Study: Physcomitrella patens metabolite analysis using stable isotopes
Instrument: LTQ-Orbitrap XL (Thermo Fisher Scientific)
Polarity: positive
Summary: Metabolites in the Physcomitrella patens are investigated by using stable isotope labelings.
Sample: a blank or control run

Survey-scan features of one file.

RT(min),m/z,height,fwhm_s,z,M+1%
17.01,158.003,4.7e5,16,-,-
17.01,171.149,1.2e5,9,-,-
17.01,173.030,7.2e4,338,-,-
17.05,199.029,1.2e5,75,-,-
17.12,171.149,1.2e5,12,-,-
17.32,186.956,8.7e5,89,-,-
17.32,158.961,5.4e5,61,1,2
17.44,158.003,4.7e5,45,-,-
17.44,141.959,1.3e5,16,-,-
17.56,141.959,1.2e5,16,-,-
17.60,182.985,2.7e5,19,-,-
17.75,113.964,6.8e4,38,-,-
17.83,110.020,1.7e5,31,-,-
17.91,171.149,1.2e5,64,-,-
17.95,182.985,3.1e5,14,-,-
17.95,141.959,1.4e5,19,1,3
18.00,111.020,9.2e4,19,-,-
18.11,186.956,1.0e6,107,-,-
18.11,158.961,6.5e5,9,-,-
18.11,199.988,3.1e5,277,1,5
18.11,227.983,3.0e5,362,1,4
18.11,111.020,1.8e5,9,-,-
18.11,112.018,6.8e4,14,-,-
18.19,158.003,4.4e5,36,-,-
18.19,141.959,1.1e5,31,-,-
18.39,132.004,7.1e4,76,-,-
18.43,158.961,4.6e5,19,-,-
18.43,158.003,4.4e5,12,-,-
18.43,110.020,1.8e5,29,-,-
18.47,199.029,1.1e5,34,-,-
18.47,111.020,7.6e4,26,-,-
18.51,110.020,1.7e5,10,-,-
18.55,158.003,4.2e5,47,-,-
18.75,111.020,8.9e4,26,-,-
18.91,110.020,1.7e5,22,-,-
18.91,171.149,1.2e5,52,-,-
18.95,141.959,1.1e5,33,1,3
19.03,130.159,8.4e4,40,1,6
19.26,158.961,4.9e5,64,-,-
19.26,199.988,2.3e5,111,-,-
19.26,110.020,1.8e5,24,-,-
19.26,171.149,1.2e5,10,-,-
19.26,111.020,1.0e5,29,-,-
19.26,132.004,6.8e4,57,-,-
19.30,158.003,4.2e5,26,-,-
19.38,110.020,1.3e5,12,-,-
19.38,141.959,1.3e5,40,-,-
19.62,158.003,3.9e5,53,-,-
19.62,199.029,9.6e4,24,-,-
19.90,141.959,1.0e5,60,-,-
19.94,186.956,7.3e5,29,-,-
19.94,158.961,4.6e5,17,-,-
20.06,110.020,1.7e5,41,-,-
20.14,110.020,1.6e5,7,-,-
20.14,171.149,1.2e5,73,-,-
20.30,186.956,7.0e5,64,-,-
20.30,111.020,1.0e5,17,-,-
20.43,158.003,3.2e5,14,-,-
20.47,158.961,4.6e5,17,-,-
20.71,141.959,1.0e5,22,-,-
20.87,199.029,8.5e4,35,-,-
20.91,110.020,1.5e5,15,-,-
20.91,171.149,1.1e5,20,-,-
20.96,111.117,1.7e5,8,1,5
20.96,141.959,1.1e5,12,-,-
21.00,129.127,1.3e5,10,1,7
21.04,182.985,2.7e5,61,-,-
21.08,141.959,1.2e5,20,-,-
21.25,158.961,3.9e5,10,-,-
21.25,141.959,1.0e5,12,1,4
21.29,110.020,1.4e5,20,-,-
21.33,1118.723,6.6e4,7,1,65
21.41,158.961,4.1e5,30,-,-
21.54,158.003,3.3e5,89,-,-
21.54,110.020,1.4e5,17,-,-
21.58,212.118,4.2e5,30,1,14
21.70,182.985,2.5e5,32,1,5
21.83,199.988,1.5e5,25,-,-
21.99,182.985,2.5e5,50,-,-
21.99,141.959,1.2e5,30,1,2
22.03,171.149,1.2e5,45,-,-
22.08,158.961,3.1e5,25,-,-
22.24,141.959,9.0e4,10,-,-
22.33,199.029,9.1e4,92,-,-
22.37,158.961,3.6e5,25,-,-
22.49,110.020,1.5e5,25,-,-
22.73,171.149,1.2e5,17,-,-
22.73,195.088,7.5e4,103,-,-
22.78,158.003,3.3e5,29,-,-
22.78,182.985,2.0e5,66,-,-
22.82,110.020,1.7e5,39,-,-
23.14,141.959,8.1e4,22,-,-
23.34,158.961,4.1e5,44,-,-
23.34,158.003,3.0e5,29,-,-
23.47,186.956,6.1e5,95,-,-
23.47,199.988,1.9e5,113,-,-
23.55,158.003,3.0e5,15,-,-
23.55,141.959,8.6e4,24,-,-
23.59,110.020,1.7e5,51,-,-
23.59,171.149,1.2e5,34,-,-
23.92,186.956,5.8e5,35,-,-
23.92,158.961,3.8e5,35,1,3
23.92,171.149,1.2e5,20,-,-
23.92,111.020,8.3e4,93,-,-
23.96,141.959,7.8e4,54,-,-
24.17,199.988,1.9e5,22,-,-
24.25,158.003,2.6e5,15,-,-
24.25,182.985,1.5e5,15,-,-
24.25,199.029,7.3e4,318,-,-
24.41,158.961,3.3e5,29,-,-
24.54,199.988,1.6e5,20,-,-
24.58,171.149,1.2e5,44,-,-
24.62,110.020,1.6e5,22,-,-
24.86,110.020,1.4e5,12,-,-
24.90,171.149,1.1e5,63,-,-
24.90,195.088,7.2e4,27,-,-
24.94,141.959,7.2e4,22,-,-
24.98,158.003,2.5e5,10,-,-
25.06,158.003,2.5e5,15,-,-
25.06,182.985,1.7e5,122,-,-
25.26,158.003,2.5e5,29,-,-
25.26,199.988,1.9e5,34,-,-
25.34,186.956,6.6e5,68,-,-
25.34,158.961,4.3e5,48,-,-
25.39,111.020,1.2e5,17,-,-
25.39,195.088,7.2e4,466,-,-
25.43,306.999,7.0e4,24,1,10
25.84,102.091,6.7e4,15,-,-
25.88,158.003,2.3e5,22,-,-
25.88,110.020,1.5e5,37,-,-
25.88,141.959,6.9e4,17,-,-
25.92,186.956,4.8e5,17,-,-
25.92,199.988,1.4e5,20,-,-
26.04,163.133,1.2e5,20,1,8
26.16,158.961,3.1e5,20,-,-
26.16,158.003,2.1e5,20,-,-
26.16,171.149,1.1e5,25,-,-
26.16,141.959,6.7e4,17,-,-
26.20,102.091,6.8e4,32,-,-
26.24,110.020,1.5e5,17,-,-
26.45,110.020,1.5e5,15,-,-
26.53,111.020,1.2e5,10,-,-
26.61,158.961,3.3e5,14,-,-
26.73,111.020,9.3e4,39,-,-
26.81,186.956,5.4e5,68,-,-
26.81,158.961,3.4e5,37,-,-
26.81,199.988,1.6e5,49,-,-
26.85,207.159,5.4e5,17,1,11
26.85,224.186,4.0e5,17,1,10
26.85,252.217,1.3e5,17,1,10
26.97,110.020,1.5e5,12,-,-
27.01,171.149,1.1e5,32,-,-
27.01,102.091,7.1e4,32,-,-
27.14,110.020,1.6e5,37,-,-
27.54,186.956,4.0e5,22,-,-
27.54,158.961,2.5e5,39,-,-
27.58,171.149,1.1e5,34,-,-
27.70,158.003,1.9e5,22,-,-
27.74,110.020,1.4e5,19,-,-
27.90,186.956,3.9e5,10,-,-
27.95,158.003,1.9e5,56,-,-
28.07,186.956,3.7e5,27,-,-
28.15,102.091,8.3e4,51,-,-
28.43,171.149,1.1e5,44,-,-
28.64,442.293,8.1e4,415,-,-
28.72,102.091,8.5e4,39,-,-
29.26,230.175,1.0e5,12,1,12
29.51,171.149,1.1e5,40,-,-
29.55,158.003,1.4e5,35,-,-
29.55,102.091,9.9e4,40,-,-
29.72,186.956,3.6e5,106,-,-
29.72,111.020,8.2e4,226,-,-
29.97,110.020,1.4e5,27,-,-
30.25,110.020,1.4e5,29,-,-
30.62,158.003,1.1e5,10,-,-
30.66,182.985,1.3e5,19,-,-
30.74,110.020,1.3e5,10,-,-
30.78,158.003,1.1e5,115,-,-
30.90,158.961,1.4e5,77,-,-
30.90,110.020,1.2e5,17,-,-
31.40,110.020,1.2e5,57,-,-
31.56,244.191,8.7e5,12,1,15
31.56,226.180,1.6e5,12,1,12
31.64,186.956,2.3e5,80,-,-
31.64,102.091,1.2e5,57,1,5
31.73,489.257,8.6e4,594,-,-
31.89,182.985,1.2e5,18,-,-
31.98,102.091,1.2e5,10,-,-
32.02,110.020,1.1e5,28,-,-
32.31,102.091,1.2e5,25,-,-
32.40,182.985,1.3e5,41,-,-
32.69,102.091,1.1e5,15,-,-
32.99,343.295,1.3e5,13,1,16
32.99,182.985,1.2e5,346,-,-
33.08,158.961,8.9e4,174,-,-
33.12,755.536,1.9e5,559,1,49
33.12,186.956,1.7e5,226,-,-
33.20,102.091,1.3e5,33,-,-
33.33,472.249,1.7e5,628,1,8
34.38,102.091,1.3e5,28,-,-
34.68,110.020,1.1e5,76,-,-
34.76,205.143,1.5e5,13,1,8
35.14,110.020,9.1e4,15,-,-
35.23,102.091,1.2e5,33,-,-
35.31,471.246,7.0e5,684,-,-
35.52,228.196,3.6e5,23,1,11
35.69,223.063,3.6e5,20,1,5
35.73,110.020,8.9e4,245,-,-
36.29,102.091,1.4e5,39,-,-
36.76,249.206,2.5e6,22,1,14
36.76,266.233,1.0e6,22,1,15
36.76,294.264,1.6e5,22,1,12
36.76,173.154,7.9e4,22,1,7
36.80,280.248,8.8e4,22,1,16
36.88,186.956,1.1e5,136,-,-
37.31,549.080,7.0e4,13,1,12
37.66,453.369,7.0e4,13,1,28
38.02,330.337,1.3e5,11,1,17
38.19,102.091,1.2e5,40,-,-
38.23,102.091,1.1e5,19,-,-
38.28,346.332,9.0e4,13,1,18
40.10,372.347,7.3e4,13,1,18
40.23,288.253,9.5e4,16,1,11
40.49,343.266,1.1e5,355,1,19
40.84,217.180,7.2e4,16,1,10
41.02,358.368,1.5e5,13,1,20
41.62,422.327,9.2e4,501,1,27
41.71,326.378,7.7e4,13,1,20
41.80,217.180,1.1e5,16,1,11
41.80,199.169,7.9e4,16,1,10
42.23,223.064,2.3e5,15,1,5
42.23,297.082,2.1e5,15,-,-
42.23,315.093,8.9e4,15,1,21
42.53,149.023,7.0e4,99,-,-
42.62,436.342,1.8e5,429,-,-
42.75,149.023,6.9e4,18,-,-
43.40,149.023,7.9e4,34,-,-
43.53,149.023,8.3e4,16,-,-
43.84,610.239,1.1e5,196,1,37
44.10,149.023,8.6e4,24,-,-
44.23,149.023,9.1e4,26,-,-
44.72,149.023,9.4e4,11,-,-
44.94,149.023,1.1e5,21,-,-
44.94,645.595,9.2e4,180,-,-
44.98,354.319,2.3e5,497,1,23
44.98,937.863,2.0e5,180,-,-
45.25,643.588,1.1e6,180,1,52
45.25,938.866,1.5e5,177,1,31
45.34,666.605,6.8e5,180,1,54
45.34,1286.170,6.5e5,180,1,107
45.34,625.578,2.4e5,180,1,39
45.38,149.024,1.1e5,24,-,-
45.65,149.024,1.0e5,13,-,-
45.74,437.375,1.3e5,13,1,26
45.74,316.285,7.0e4,16,-,-
46.53,391.285,2.4e6,494,1,26
46.53,149.024,1.2e5,55,-,-
46.53,699.597,6.6e4,179,1,44
46.70,389.113,3.9e5,13,1,21
46.70,297.083,1.2e5,13,-,-
47.01,259.191,7.0e4,13,1,11
47.09,149.024,1.2e5,29,-,-
47.53,730.246,1.2e5,109,-,-
47.66,149.024,1.1e5,47,-,-
47.66,279.160,8.7e4,380,-,-
47.70,716.231,4.5e5,107,1,68
47.70,413.267,1.2e5,547,-,-
47.70,731.247,6.6e4,91,-,-
47.96,702.215,2.2e6,86,1,66
47.96,667.178,4.8e5,94,1,58
48.01,445.121,1.3e5,91,1,5
48.05,685.189,1.5e5,91,1,47
48.31,371.102,1.4e5,99,1,23
48.31,723.144,1.0e5,81,1,45
48.70,149.024,9.1e4,35,-,-
49.48,803.545,9.3e4,145,1,58
49.48,149.024,7.4e4,37,-,-
50.34,463.132,3.8e5,14,1,37
50.34,480.158,1.5e5,14,1,25
50.34,445.121,1.0e5,14,1,4
50.34,501.088,7.4e4,14,1,21
50.34,223.064,6.8e4,14,-,-
50.67,1121.644,8.1e4,164,1,69
50.96,934.648,8.5e4,51,1,48
51.99,876.803,1.3e5,359,1,54
51.99,741.197,7.5e4,463,-,-
52.04,336.327,1.1e5,20,1,23
53.14,352.322,1.3e5,18,1,21
53.29,554.177,5.1e5,15,1,50
53.29,371.102,2.3e5,15,1,21
53.29,568.193,1.0e5,15,1,34
53.29,575.107,1.0e5,15,1,33
53.29,537.151,7.9e4,15,1,27
55.26,902.819,1.4e5,354,1,62
55.59,684.259,7.2e4,54,-,-
55.98,621.435,1.0e6,59,-,-
55.98,616.480,4.3e5,59,1,37
55.98,630.495,3.4e5,62,1,40
55.98,637.409,1.7e5,57,1,36
55.98,644.511,6.9e4,62,1,38
56.02,776.234,1.5e6,38,1,73
56.02,790.250,6.9e5,44,1,72
56.02,850.253,2.7e5,163,1,77
56.11,797.164,2.1e5,35,1,68
56.16,741.197,6.6e4,35,1,57
56.34,371.102,1.4e5,35,1,22
56.34,649.126,1.2e5,14,1,42
56.38,628.196,5.8e5,16,1,58
56.38,642.212,2.3e5,16,1,46
56.43,816.585,1.3e5,41,1,46
56.66,694.498,1.2e5,50,1,41
56.71,864.269,2.6e5,33,1,81
56.76,821.541,6.6e5,31,1,47
56.80,837.515,1.1e5,33,-,-
56.85,184.986,1.1e6,7,-,-
56.85,139.988,4.7e5,7,-,-
56.85,186.981,4.4e5,7,-,-
56.85,809.637,2.4e5,10,1,55
56.85,416.307,1.7e5,7,-,-
